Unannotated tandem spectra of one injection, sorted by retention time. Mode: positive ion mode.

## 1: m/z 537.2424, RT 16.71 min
big peaks, 33-100%	519.380; 520.135
mid-size peaks, 8-33%	281.021; 281.979; 453.237; 477.297; 479.204; 504.191
small peaks, 0-8%	326.352; 327.169; 367.406; 430.399; 436.840; 452.221; 467.727; 474.452; 496.124; 501.119; 503.280; 505.240; 528.097; 528.981

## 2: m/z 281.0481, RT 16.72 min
big peaks, 33-100%	281.048
small peaks, 0-8%	95.084; 97.100; 104.991; 109.100; 121.099; 123.115; 135.115; 161.129; 245.223; 250.250; 262.249; 263.234; 265.016

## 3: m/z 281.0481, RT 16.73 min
big peaks, 33-100%	263.206
mid-size peaks, 8-33%	245.253
small peaks, 0-8%	99.089; 104.942; 109.119; 111.027; 119.008; 121.142; 139.127; 147.169; 151.123; 161.091; 175.197; 177.147; 193.125; 209.224; 223.007; 225.152; 231.235; 250.145; 253.123; 264.320

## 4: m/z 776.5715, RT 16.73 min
big peaks, 33-100%	133.084; 184.071
mid-size peaks, 8-33%	117.089; 177.110
small peaks, 0-8%	106.867; 121.012; 132.081; 141.962; 232.029; 267.824; 336.700; 408.953; 416.418; 483.504; 486.344; 590.906; 609.169; 621.958; 651.938

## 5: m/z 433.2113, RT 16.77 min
big peaks, 33-100%	320.895; 322.907
mid-size peaks, 8-33%	337.193; 377.100; 415.220
small peaks, 0-8%	105.063; 208.948; 211.010; 217.157; 243.159; 271.297; 273.194; 279.138; 309.169; 319.007; 321.878; 323.918; 335.171; 336.241; 376.150; 397.327; 416.313

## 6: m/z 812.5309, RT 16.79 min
big peaks, 33-100%	207.947; 605.682; 627.729; 714.681; 725.563
small peaks, 0-8%	356.360; 454.377; 550.299; 606.546; 626.554; 645.610; 655.215; 715.708; 726.197; 727.420; 751.408; 754.707; 757.453; 776.143; 794.614; 796.729; 798.535

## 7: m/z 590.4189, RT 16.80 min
big peaks, 33-100%	133.084; 165.089; 247.202; 291.228
mid-size peaks, 8-33%	121.063; 147.079; 149.094; 177.110; 209.115
small peaks, 0-8%	131.069; 135.079; 163.110; 167.104; 191.104; 193.120; 221.136; 273.218; 289.250; 315.176; 335.254; 447.254; 573.391

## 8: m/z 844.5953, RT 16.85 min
big peaks, 33-100%	659.609
mid-size peaks, 8-33%	826.423
small peaks, 0-8%	356.101; 562.446; 564.309; 580.435; 660.468; 661.812; 710.205; 733.129; 746.619; 757.654; 759.645; 765.061; 767.454; 792.942; 796.449; 800.551; 808.518; 809.552; 827.361; 828.299

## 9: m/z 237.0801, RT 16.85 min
big peaks, 33-100%	116.967; 195.033; 237.076
mid-size peaks, 8-33%	134.977
small peaks, 0-8%	105.032; 118.982; 152.987; 207.066; 223.061

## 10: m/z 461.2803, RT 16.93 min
big peaks, 33-100%	400.954; 403.272; 443.206
mid-size peaks, 8-33%	221.111; 226.119; 255.102; 309.326; 329.247; 341.289; 391.394; 416.932; 418.493; 420.203; 425.270; 452.283
small peaks, 0-8%	114.037; 128.915; 292.861; 299.290; 381.263; 398.186; 405.353

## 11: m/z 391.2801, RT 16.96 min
big peaks, 33-100%	148.977; 279.103
mid-size peaks, 8-33%	113.065; 166.967; 260.976
small peaks, 0-8%	259.290; 275.126; 313.135; 333.282; 335.175; 373.356; 374.322

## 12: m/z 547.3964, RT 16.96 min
big peaks, 33-100%	121.063; 133.084; 165.089; 292.232
mid-size peaks, 8-33%	90.062; 122.066; 134.088; 147.078; 166.092; 177.110; 209.114; 210.117; 247.202; 248.206; 291.228; 404.231
small peaks, 0-8%	148.082; 149.094; 178.113; 336.257; 403.228; 530.369

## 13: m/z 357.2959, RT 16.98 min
big peaks, 33-100%	115.038; 267.964; 316.854
mid-size peaks, 8-33%	105.032; 227.923; 287.003; 326.849; 328.087; 329.131
small peaks, 0-8%	91.053; 105.068; 117.068; 205.096; 209.909; 219.113; 237.917; 247.165; 298.844; 317.852; 330.132; 339.228; 357.293

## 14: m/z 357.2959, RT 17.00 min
big peaks, 33-100%	115.000; 245.104; 339.162
mid-size peaks, 8-33%	113.078; 132.982; 227.082; 340.187; 341.027
small peaks, 0-8%	219.135; 229.243; 234.959; 236.991; 259.127; 269.053; 283.261; 297.201; 301.226; 313.970; 321.171; 322.198; 329.238; 348.936

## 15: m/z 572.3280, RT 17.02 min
big peaks, 33-100%	184.009
mid-size peaks, 8-33%	554.358; 555.452
small peaks, 0-8%	125.034; 185.121; 426.260; 427.352; 431.931; 440.466; 441.383; 443.404; 470.461; 485.248; 497.331; 512.210; 513.358; 518.695; 526.549; 528.426; 530.201; 563.502

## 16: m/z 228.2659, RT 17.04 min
big peaks, 33-100%	210.188
mid-size peaks, 8-33%	99.020; 113.107; 211.203
small peaks, 0-8%	98.048; 101.928; 122.140; 151.122; 168.119; 175.185; 187.148; 192.177; 196.150; 212.015

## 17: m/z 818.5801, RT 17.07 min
big peaks, 33-100%	633.712; 731.593
mid-size peaks, 8-33%	623.082; 632.652; 635.315; 733.300; 800.692
small peaks, 0-8%	368.279; 441.161; 448.146; 453.388; 610.175; 670.832; 743.042; 758.582; 771.041; 776.471; 791.895; 796.537; 801.329; 802.588; 809.130

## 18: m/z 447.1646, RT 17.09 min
big peaks, 33-100%	335.143; 391.097
mid-size peaks, 8-33%	215.077; 223.039; 259.061; 271.136; 279.203
small peaks, 0-8%	147.106; 159.128; 177.013; 178.833; 192.848; 205.147; 241.098; 243.298; 289.094; 307.226; 327.212; 361.187; 429.176; 430.127; 431.170

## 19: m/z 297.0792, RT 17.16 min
big peaks, 33-100%	219.109; 279.192; 280.979
mid-size peaks, 8-33%	181.038; 261.285
small peaks, 0-8%	95.111; 109.131; 141.120; 151.167; 167.118; 193.105; 205.131; 209.133; 223.204; 233.221; 238.082; 239.117; 241.075; 251.169; 252.069; 280.187; 282.215

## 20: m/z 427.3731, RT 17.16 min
big peaks, 33-100%	101.059; 111.043; 129.053
small peaks, 0-8%	95.085; 97.101; 99.867; 105.032; 106.114; 107.085; 109.100; 123.115; 125.058; 164.918; 171.160; 225.243; 304.024; 321.146

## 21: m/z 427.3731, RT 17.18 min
big peaks, 33-100%	269.166
mid-size peaks, 8-33%	128.930; 287.176
small peaks, 0-8%	111.108; 141.172; 147.075; 185.085; 251.201; 288.011; 297.287; 307.101; 315.217; 367.050; 369.404; 391.307; 409.238; 410.347

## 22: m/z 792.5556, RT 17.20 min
big peaks, 33-100%	606.630; 607.601
mid-size peaks, 8-33%	605.599; 705.666; 757.654; 761.909; 766.553; 774.759; 775.729
small peaks, 0-8%	184.005; 239.263; 455.453; 477.373; 486.181; 510.462; 562.756; 604.610; 692.476; 730.825; 748.959; 756.031; 777.496

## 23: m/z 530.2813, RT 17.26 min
big peaks, 33-100%	103.038; 389.263
mid-size peaks, 8-33%	91.053; 95.084; 105.069; 119.084; 121.100; 131.084; 133.099; 157.047; 203.177; 269.223; 330.275
small peaks, 0-8%	93.069; 107.084; 109.100; 117.068; 147.115; 157.099; 171.115; 185.130; 225.109

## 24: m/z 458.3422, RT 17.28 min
big peaks, 33-100%	121.063; 133.084; 165.089; 247.202
mid-size peaks, 8-33%	147.078; 209.114; 291.228; 315.175
small peaks, 0-8%	91.053; 93.069; 96.997; 119.048; 135.078; 136.172; 149.094; 163.109; 177.110; 191.102; 227.124; 246.733; 271.152; 294.694

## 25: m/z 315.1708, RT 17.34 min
big peaks, 33-100%	117.019
mid-size peaks, 8-33%	193.067; 195.007; 297.116
small peaks, 0-8%	121.023; 219.108; 237.148

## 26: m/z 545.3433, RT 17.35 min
big peaks, 33-100%	485.254; 487.328; 527.314; 528.159; 545.338
mid-size peaks, 8-33%	184.015; 243.187; 283.011; 356.388; 374.202; 375.258; 385.425; 399.216; 440.317; 469.264; 486.588; 509.077; 513.397; 526.357; 529.210; 535.924; 536.796

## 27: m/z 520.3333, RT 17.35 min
big peaks, 33-100%	104.106; 184.071
mid-size peaks, 8-33%	502.322; 520.332
small peaks, 0-8%	113.058; 124.998; 258.106; 337.270

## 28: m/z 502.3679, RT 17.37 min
big peaks, 33-100%	121.063; 133.084; 165.089; 291.228; 359.202; 361.269
mid-size peaks, 8-33%	147.079; 177.110; 209.114; 247.202; 271.151; 335.254; 443.251; 485.341
small peaks, 0-8%	119.084; 149.094; 203.176; 221.137; 269.224; 273.218; 315.176; 330.275

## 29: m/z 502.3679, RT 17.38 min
big peaks, 33-100%	485.384
mid-size peaks, 8-33%	361.279; 484.358
small peaks, 0-8%	359.156

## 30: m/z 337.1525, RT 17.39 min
big peaks, 33-100%	337.151
mid-size peaks, 8-33%	109.100
small peaks, 0-8%	91.053; 95.084; 95.121; 105.033; 109.075; 121.099; 123.115; 149.129; 152.006; 182.066; 195.997; 208.773; 225.794; 227.921; 267.128; 279.090; 290.926; 291.271; 320.157

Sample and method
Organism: Homo sapiens
Mass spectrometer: LTQ Orbitrap Velos
Sample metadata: time: 0 h; strain: Calu-3; material: cultured lung cells, lipid extract; treatment: pandemic H1N1 influenza virus (Cal04); extract: MPLEx chloroform/methanol, organic phase (lipids); method: lipidomics LC-MS/MS, positive mode, C18 column, LTQ Orbitrap Velos
Data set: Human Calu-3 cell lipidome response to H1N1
